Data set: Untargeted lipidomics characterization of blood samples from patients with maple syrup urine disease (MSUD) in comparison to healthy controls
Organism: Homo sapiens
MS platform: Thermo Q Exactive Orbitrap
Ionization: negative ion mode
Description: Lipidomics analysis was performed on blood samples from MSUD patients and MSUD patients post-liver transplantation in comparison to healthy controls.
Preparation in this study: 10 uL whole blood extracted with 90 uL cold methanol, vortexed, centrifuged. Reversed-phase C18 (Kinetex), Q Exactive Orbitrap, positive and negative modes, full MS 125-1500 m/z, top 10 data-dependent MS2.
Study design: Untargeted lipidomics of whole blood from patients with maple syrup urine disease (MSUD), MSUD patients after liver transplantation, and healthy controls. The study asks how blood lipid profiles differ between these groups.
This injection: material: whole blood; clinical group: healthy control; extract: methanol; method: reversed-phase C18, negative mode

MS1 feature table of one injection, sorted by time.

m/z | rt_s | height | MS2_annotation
892.590 | 159 | 7.0e5 |
834.551 | 159 | 6.0e5 |
666.435 | 159 | 5.9e5 |
917.541 | 159 | 5.8e5 |
383.317 | 159 | 5.5e5 |
768.483 | 159 | 4.2e5 |
930.570 | 159 | 4.2e5 |
575.468 | 159 | 4.1e5 |
618.414 | 159 | 3.9e5 |
848.566 | 160 | 3.0e7 |
830.519 | 160 | 2.0e6 |
731.488 | 160 | 1.1e6 |
475.343 | 160 | 7.4e5 |
868.534 | 160 | 5.5e5 |
550.351 | 160 | 3.5e5 |
283.264 | 161 | 2.4e8 |
567.536 | 161 | 7.7e6 |
365.267 | 161 | 1.9e6 |
1072.816 | 161 | 1.3e6 |
201.928 | 161 | 1.1e6 |
397.369 | 161 | 5.6e5 |
479.374 | 161 | 5.6e5 |
687.461 | 161 | 5.2e5 |
856.535 | 161 | 4.3e5 |
874.581 | 162 | 2.9e6 |
613.560 | 162 | 2.2e6 |
812.509 | 162 | 1.7e6 |
870.550 | 162 | 9.4e5 |
746.498 | 162 | 3.3e6 | C39H73NO10P-
846.550 | 162 | 3.0e6 |
872.566 | 162 | 1.4e6 |
313.079 | 162 | 1.1e6 |
916.592 | 162 | 8.6e5 |
918.607 | 162 | 6.3e5 |
858.550 | 162 | 5.8e5 |
862.581 | 162 | 5.0e5 |
165.040 | 162 | 4.4e5 |
838.524 | 162 | 4.3e5 |
814.524 | 164 | 5.7e6 |
772.513 | 164 | 3.0e6 | C41H75NO10P-
770.498 | 164 | 2.6e6 |
796.514 | 164 | 2.2e6 |
840.540 | 164 | 1.0e6 |
309.280 | 164 | 8.9e5 |
417.322 | 164 | 8.9e5 |
459.348 | 164 | 7.9e5 |
794.498 | 164 | 6.7e5 |
549.453 | 164 | 5.4e5 | C34H61O5-
551.469 | 164 | 4.9e5 |
744.483 | 164 | 4.4e5 |
822.529 | 164 | 4.1e5 |
842.556 | 165 | 1.3e6 |
577.484 | 165 | 6.1e5 |
689.476 | 165 | 4.0e5 |
534.356 | 165 | 3.9e5 |
826.524 | 166 | 1.7e6 |
824.509 | 166 | 1.0e6 |
411.384 | 167 | 5.9e5 |
806.556 | 167 | 4.3e5 |
800.508 | 167 | 3.9e5 |
397.332 | 168 | 8.5e5 |
297.280 | 168 | 6.0e5 |
805.544 | 168 | 4.0e5 |
798.529 | 168 | 2.4e6 |
901.665 | 168 | 2.3e6 |
876.597 | 169 | 9.2e6 | C44H84NO10P [M+CH3COO]-
832.571 | 169 | 6.8e6 |
804.541 | 169 | 9.1e5 |
607.422 | 169 | 4.6e5 |
830.556 | 170 | 4.8e6 |
1141.091 | 170 | 1.6e6 |
802.524 | 171 | 6.3e5 |
375.294 | 171 | 3.9e5 |
856.571 | 172 | 1.1e6 |
165.040 | 172 | 1.1e6 |
899.650 | 172 | 9.9e5 |
774.529 | 172 | 9.7e5 |
557.457 | 172 | 7.2e5 |
705.519 | 172 | 7.2e5 |
826.561 | 172 | 6.4e5 |
780.519 | 172 | 6.0e5 |
854.555 | 172 | 5.0e5 |
223.028 | 172 | 4.8e5 |
757.916 | 172 | 4.1e5 |
149.008 | 172 | 4.1e5 |
411.348 | 172 | 3.3e5 |
1151.706 | 172 | 1.5e6 |
900.598 | 172 | 7.3e5 |
728.488 | 172 | 6.8e5 |
794.507 | 172 | 6.0e5 |
902.612 | 172 | 5.9e5 |
329.288 | 172 | 5.5e5 |
313.079 | 172 | 5.4e5 |
824.545 | 172 | 4.9e5 |
551.468 | 172 | 4.7e5 |
239.059 | 172 | 3.8e5 |
754.503 | 174 | 9.8e5 |
461.364 | 174 | 3.9e5 |
482.255 | 174 | 3.5e5 |
834.586 | 175 | 5.0e6 | C42H82NO9P [M+CH3COO]-
311.296 | 175 | 2.9e6 |
824.509 | 175 | 4.0e5 |
708.484 | 175 | 3.3e5 |
389.309 | 176 | 6.0e6 |
807.504 | 176 | 5.5e5 | PI 32:1, C41H77O13P [M-H]-
337.311 | 176 | 5.3e5 |
459.327 | 177 | 2.9e6 |
719.535 | 177 | 4.2e5 |
857.519 | 177 | 2.7e6 |
833.519 | 177 | 2.5e6 |
732.518 | 177 | 2.1e6 |
777.577 | 177 | 8.1e5 |
782.499 | 177 | 4.2e5 |
860.602 | 178 | 2.5e6 | C44H84NO9P [M+CH3COO]-
730.503 | 178 | 1.5e6 | C39H73NO9P-
758.534 | 178 | 8.4e5 |
425.364 | 178 | 7.1e5 |
858.587 | 179 | 1.9e6 | C46H85NO11P-
782.534 | 179 | 1.2e6 |
883.535 | 179 | 1.1e6 | PI 38:5, C47H81O13P [M-H]-
580.339 | 179 | 7.0e5 |
775.561 | 179 | 5.3e5 |
859.532 | 179 | 7.2e5 |
808.514 | 180 | 2.0e6 |
223.028 | 180 | 1.0e6 |
239.059 | 180 | 9.6e5 |
756.519 | 180 | 9.0e5 |
165.040 | 180 | 5.2e5 |
1179.737 | 180 | 3.5e5 |
984.636 | 180 | 3.7e5 |
784.513 | 180 | 3.4e5 |
733.551 | 181 | 1.6e7 | C39H78N2O8P-
859.590 | 181 | 1.0e6 |
659.512 | 181 | 5.6e5 |
736.610 | 181 | 4.9e5 |
739.585 | 181 | 4.1e5 |
645.450 | 181 | 3.6e5 |
719.535 | 181 | 3.5e5 |
892.601 | 181 | 3.2e5 |
883.655 | 182 | 7.7e5 |
734.499 | 182 | 3.7e5 |
439.379 | 182 | 3.4e5 |
759.566 | 183 | 1.4e7 |
564.344 | 183 | 5.1e6 |
671.466 | 183 | 4.2e6 | PA 34:2, C37H69O8P [M-H]-
760.515 | 183 | 3.0e6 |
887.685 | 183 | 2.8e6 |
695.466 | 183 | 9.9e5 | PA 36:4, C39H69O8P [M-H]-
862.616 | 183 | 7.7e5 |
519.348 | 183 | 4.7e5 |
685.528 | 183 | 3.9e5 |
909.550 | 183 | 3.8e5 |
885.550 | 183 | 2.6e7 |
834.529 | 183 | 6.7e6 |
747.519 | 183 | 6.4e5 |
744.519 | 183 | 5.6e5 |
1285.763 | 183 | 5.0e5 |
1225.741 | 183 | 4.8e5 |
734.594 | 183 | 3.2e5 |
810.529 | 184 | 5.5e7 |
786.529 | 184 | 8.1e6 | PS 36:2, C42H78NO10P [M-H]-
861.550 | 184 | 4.2e6 | PI 36:2, C45H83O13P [M-H]-
697.482 | 184 | 8.8e5 |
832.511 | 184 | 8.0e5 |
911.565 | 184 | 4.8e5 |
747.566 | 185 | 8.9e6 |
885.670 | 185 | 1.8e6 |
339.327 | 185 | 1.2e6 |
779.592 | 185 | 5.7e5 |
824.545 | 185 | 4.5e5 |
784.550 | 185 | 4.2e5 |
888.567 | 186 | 1.6e6 |
647.466 | 186 | 1.1e6 |
223.028 | 186 | 1.1e6 |
239.059 | 186 | 9.9e5 |
777.577 | 186 | 9.5e5 |
774.530 | 186 | 6.9e5 |
365.342 | 186 | 6.3e5 |
1082.684 | 186 | 5.4e5 |
313.079 | 186 | 4.4e5 |
811.963 | 186 | 4.2e5 |
773.535 | 186 | 3.7e5 |
812.541 | 186 | 8.3e6 |
836.544 | 186 | 5.5e6 |
773.582 | 186 | 4.5e5 |
453.395 | 186 | 3.1e5 |
673.481 | 187 | 8.0e6 | PA 34:1, C37H71O8P [M-H]-
762.532 | 187 | 7.0e6 |
814.560 | 187 | 4.2e6 | PC 34:3, C42H78NO8P [M+CH3COO]-
761.581 | 188 | 1.2e8 |
838.560 | 188 | 1.0e7 |
920.632 | 188 | 4.1e6 |
687.543 | 188 | 3.4e6 |
863.566 | 188 | 2.3e6 |
723.497 | 188 | 9.5e5 | PA 38:4, C41H73O8P [M-H]-
737.537 | 188 | 6.8e5 |
913.581 | 188 | 6.3e5 | PI 40:4, C49H87O13P [M-H]-
796.549 | 188 | 3.6e5 |
788.545 | 189 | 3.4e7 |
699.498 | 189 | 2.3e6 | PA 36:2, C39H73O8P [M-H]-
1493.119 | 189 | 1.1e6 |
834.587 | 189 | 3.4e5 |
790.559 | 190 | 1.4e7 |
787.597 | 190 | 7.5e6 |
864.575 | 190 | 7.1e6 |
812.970 | 190 | 2.1e6 |
776.548 | 190 | 9.3e5 |
799.963 | 190 | 9.2e5 |
890.590 | 190 | 5.1e5 |
816.576 | 192 | 1.6e8 | C42H80NO8P [M+CH3COO]-
840.576 | 192 | 3.7e7 |
762.508 | 192 | 2.9e7 | PE 38:6, C43H74NO8P [M-H]-
688.492 | 192 | 1.8e7 |
775.598 | 192 | 5.3e6 |
802.561 | 192 | 4.3e6 | C43H81NO10P-
675.497 | 192 | 1.8e6 | PA 34:0, C37H73O8P [M-H]-
712.493 | 192 | 1.7e6 | PE 34:3, C39H72NO8P [M-H]-
743.543 | 192 | 1.4e6 |
778.561 | 192 | 1.2e6 |
820.588 | 192 | 1.0e6 |
826.560 | 192 | 8.6e5 |
736.493 | 192 | 7.9e5 |
725.514 | 192 | 6.6e5 |
707.502 | 192 | 6.3e5 |
726.510 | 192 | 6.3e5 |
977.729 | 192 | 6.1e5 |
772.550 | 192 | 5.6e5 |
313.078 | 192 | 5.3e5 |
810.567 | 192 | 4.3e5 |
798.564 | 192 | 4.2e5 |
820.552 | 192 | 3.7e5 |
738.508 | 193 | 9.5e7 |
714.508 | 193 | 6.5e7 | PE 34:2, C39H74NO8P [M-H]-
866.591 | 193 | 7.5e6 |
701.513 | 193 | 4.9e6 | PA 36:1, C39H75O8P [M-H]-
311.169 | 193 | 3.8e6 |
325.184 | 193 | 3.5e6 | C18H29O3S-
339.200 | 193 | 2.6e6 |
297.153 | 193 | 1.3e6 |
201.025 | 193 | 1.2e6 |
311.223 | 193 | 9.3e5 |
768.552 | 193 | 7.8e5 |
828.575 | 193 | 7.5e5 |
722.631 | 193 | 6.8e5 |
770.571 | 193 | 6.7e5 |
265.148 | 193 | 5.6e5 |
756.552 | 193 | 5.5e5 |
708.501 | 193 | 5.5e5 |
234.975 | 193 | 5.0e5 |
667.516 | 193 | 4.7e5 |
898.580 | 193 | 4.5e5 |
842.591 | 194 | 2.6e7 |
764.523 | 194 | 1.3e7 |
813.978 | 194 | 4.3e6 |
830.591 | 194 | 2.8e6 | PC 35:2, C43H82NO8P [M+CH3COO]-
824.581 | 194 | 2.2e6 |
805.579 | 194 | 1.6e6 |
367.358 | 194 | 1.6e6 |
854.591 | 194 | 9.6e5 | C46H84NO8P [M+HCOO]-
789.613 | 195 | 1.9e7 |
746.514 | 195 | 3.1e6 |
826.597 | 195 | 2.6e6 |
800.581 | 195 | 1.5e6 | C44H83NO9P-
720.615 | 195 | 6.9e5 |
752.524 | 195 | 5.4e5 |
165.040 | 195 | 4.1e5 |
850.597 | 195 | 3.9e5 |
818.592 | 197 | 1.0e8 |
722.513 | 197 | 2.1e7 |
698.513 | 197 | 2.9e6 | C39H74NO7P [M-H]-
690.508 | 197 | 2.2e6 |
815.629 | 197 | 2.2e6 |
892.607 | 197 | 1.7e6 |
852.612 | 197 | 1.1e6 | C46H84NO7P [M+CH3COO]-
772.528 | 197 | 7.2e5 |
1393.856 | 197 | 6.1e5 |
900.594 | 197 | 6.0e5 |
728.525 | 197 | 4.7e5 | C40H76NO8P [M-H]-
381.374 | 197 | 4.6e5 |
822.603 | 197 | 4.2e5 |
821.566 | 197 | 3.3e5 |
716.524 | 198 | 6.3e7 |
868.607 | 198 | 1.3e7 | PC 38:4, C46H84NO8P [M+CH3COO]-
748.529 | 198 | 9.7e6 |
790.539 | 198 | 1.7e6 |
1476.100 | 198 | 1.2e6 |
806.590 | 198 | 1.1e6 |
841.644 | 198 | 7.3e5 |
803.630 | 198 | 7.0e5 |
844.607 | 198 | 5.6e7 |
766.539 | 198 | 2.6e7 |
742.539 | 198 | 2.3e7 |
832.607 | 198 | 3.4e6 |
736.529 | 198 | 1.8e6 |
867.660 | 198 | 1.2e6 |
776.582 | 198 | 1.1e6 |
894.622 | 198 | 1.1e6 |
1460.070 | 198 | 3.7e5 |
596.526 | 200 | 1.2e7 |
870.622 | 200 | 9.2e6 |
804.612 | 200 | 4.5e6 |
1369.856 | 200 | 4.0e6 |
533.406 | 200 | 3.6e6 |
730.539 | 200 | 2.0e6 |
802.597 | 200 | 1.8e6 |
792.551 | 200 | 1.3e6 |
1309.835 | 200 | 1.1e6 |
855.663 | 200 | 6.0e5 |
582.510 | 200 | 6.0e5 |
537.508 | 200 | 5.9e5 |
762.543 | 200 | 3.4e5 |
885.671 | 200 | 3.2e5 |
750.544 | 201 | 3.9e7 |
700.529 | 201 | 1.7e7 | C39H76NO7P [M-H]-
817.644 | 201 | 9.4e6 |
1395.872 | 201 | 5.3e6 |
821.610 | 201 | 5.0e6 |
774.544 | 201 | 4.4e6 |
1335.851 | 201 | 1.7e6 |
854.627 | 201 | 1.5e6 |
830.627 | 201 | 1.1e6 |
896.636 | 201 | 9.3e5 |
473.385 | 201 | 9.1e5 |
395.389 | 201 | 7.3e5 |
858.621 | 201 | 3.7e5 |
593.373 | 201 | 3.6e5 |
595.542 | 202 | 3.0e7 |
869.676 | 202 | 2.4e7 |
847.626 | 202 | 1.6e7 |
843.660 | 202 | 1.3e7 |
726.545 | 202 | 6.5e6 | C41H78NO7P [M-H]-
776.560 | 202 | 6.4e6 | C45H80NO7P [M-H]-
794.571 | 202 | 2.8e6 | PE 40:4, C45H82NO8P [M-H]-
1383.872 | 202 | 8.8e5 |
795.635 | 202 | 5.3e5 |
744.555 | 203 | 2.4e7 |
831.661 | 203 | 3.5e6 |
770.570 | 203 | 1.4e6 | PE 38:2, C43H82NO8P [M-H]-
889.702 | 203 | 1.2e6 |
714.545 | 203 | 1.1e6 | C40H78NO7P [M-H]-
675.520 | 203 | 1.0e6 |
1192.794 | 203 | 9.7e5 |
1048.758 | 203 | 9.0e5 |
764.560 | 203 | 8.5e5 |
767.608 | 203 | 4.6e5 |
1414.888 | 203 | 4.3e5 |
1397.887 | 205 | 1.6e7 |
857.676 | 205 | 6.9e6 |
1030.741 | 205 | 4.9e6 |
1337.866 | 205 | 4.6e6 |
755.583 | 205 | 3.9e6 |
806.628 | 205 | 2.2e6 |
887.685 | 205 | 6.4e5 |
1424.908 | 205 | 5.9e5 |
155.325 | 205 | 5.9e5 |
883.695 | 205 | 4.1e5 |
871.691 | 206 | 1.0e8 |
845.675 | 206 | 4.5e7 |
728.560 | 206 | 1.6e7 |
778.575 | 206 | 1.4e7 |
651.521 | 206 | 4.1e6 |
677.536 | 206 | 3.9e6 |
797.653 | 206 | 2.3e6 |
771.636 | 206 | 1.2e6 |
743.608 | 206 | 4.7e5 |
935.723 | 206 | 3.4e5 |
1134.789 | 206 | 3.3e5 |
959.719 | 206 | 3.2e5 |
623.573 | 207 | 3.3e7 |
626.548 | 207 | 3.2e6 |
769.623 | 207 | 2.5e6 |
897.707 | 207 | 2.4e6 |
1194.809 | 207 | 1.7e6 |
609.558 | 207 | 1.5e6 |
737.572 | 207 | 1.3e6 |
547.422 | 207 | 6.8e5 |
953.694 | 207 | 6.3e5 | C51H99N2NaO10P-
961.735 | 207 | 5.6e5 |
772.584 | 207 | 4.7e5 |
1411.904 | 207 | 4.3e5 |
859.691 | 208 | 1.6e7 |
1032.756 | 208 | 4.9e6 |
654.539 | 208 | 3.2e6 |
885.707 | 208 | 3.1e6 |
653.590 | 208 | 1.5e6 |
972.734 | 208 | 1.1e6 |
1425.919 | 208 | 1.0e6 |
891.717 | 208 | 4.9e5 |
704.620 | 210 | 1.7e7 |
678.604 | 210 | 6.5e6 |
679.552 | 210 | 6.2e6 |
707.594 | 210 | 1.5e6 |
690.604 | 210 | 1.2e6 |
963.750 | 210 | 8.1e5 |
645.602 | 210 | 7.7e5 |
782.603 | 210 | 6.2e5 |
873.707 | 211 | 1.1e8 |
651.605 | 211 | 7.9e6 |
899.722 | 211 | 5.2e6 |
799.668 | 211 | 2.3e6 |
